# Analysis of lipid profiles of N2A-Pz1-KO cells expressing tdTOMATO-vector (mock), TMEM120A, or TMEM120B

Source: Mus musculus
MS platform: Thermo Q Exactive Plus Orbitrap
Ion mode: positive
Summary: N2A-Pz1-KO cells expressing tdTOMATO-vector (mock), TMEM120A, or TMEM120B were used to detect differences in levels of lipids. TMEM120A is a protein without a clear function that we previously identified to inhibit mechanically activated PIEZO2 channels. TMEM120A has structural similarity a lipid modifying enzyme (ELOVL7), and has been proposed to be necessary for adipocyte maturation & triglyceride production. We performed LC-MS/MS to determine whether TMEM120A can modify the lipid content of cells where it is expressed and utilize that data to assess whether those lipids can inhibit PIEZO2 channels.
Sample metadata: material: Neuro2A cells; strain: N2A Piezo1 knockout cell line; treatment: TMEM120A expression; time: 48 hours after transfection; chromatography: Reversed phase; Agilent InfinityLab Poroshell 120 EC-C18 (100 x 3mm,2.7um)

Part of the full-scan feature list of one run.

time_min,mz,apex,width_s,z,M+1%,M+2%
12.55,621.4482,8.9e4,13,-,-,-
12.55,705.9259,4.7e5,10,2,74,-
12.55,397.3822,4.4e5,11,1,30,-
12.55,761.5925,2.2e5,10,-,-,-
12.55,445.3669,1.7e5,9,-,-,-
12.55,867.5766,1.1e5,20,-,-,-
12.55,782.5893,1.1e5,13,-,-,-
12.55,717.4185,1.1e5,4,-,-,-
12.55,626.2146,1.0e5,12,1,53,-
12.55,397.3671,1.0e5,30,-,-,-
12.56,742.5599,5.0e5,11,1,51,-
12.56,820.6054,1.8e5,18,-,-,-
12.56,751.5386,1.1e5,12,-,-,-
12.56,314.2764,1.0e5,16,-,-,-
12.56,804.5389,8.6e4,21,-,-,-
12.57,834.5269,4.6e5,13,-,-,-
12.57,731.5209,3.4e5,15,-,-,-
12.57,599.4273,1.7e5,10,-,-,-
12.57,840.5735,1.4e5,19,-,-,-
12.57,416.4092,1.3e5,12,-,-,-
12.57,569.5405,1.1e5,8,-,-,-
12.57,584.4877,8.8e4,10,-,-,-
12.58,760.5898,8.2e5,12,-,-,-
12.58,790.5579,7.8e5,16,-,-,-
12.58,755.5550,4.1e5,13,-,-,-
12.58,628.4562,2.8e5,12,-,-,-
12.58,393.3331,2.1e5,11,-,-,-
12.58,536.5029,2.0e5,14,-,-,-
12.58,758.5799,1.3e5,9,-,-,-
12.58,833.5129,9.4e4,14,-,-,-
12.59,594.4720,7.4e5,11,1,37,10
12.59,861.5484,4.1e5,19,-,-,-
12.59,930.5894,2.9e5,17,-,-,-
12.59,713.5093,1.4e5,11,1,57,-
12.59,849.5470,1.1e5,10,-,-,-
12.59,841.5253,9.9e4,23,-,-,-
12.59,765.6102,8.8e4,11,1,58,-
12.59,450.4299,8.4e4,10,-,-,-
12.60,805.5400,8.6e4,18,-,-,-
12.61,879.5774,6.2e5,19,-,-,-
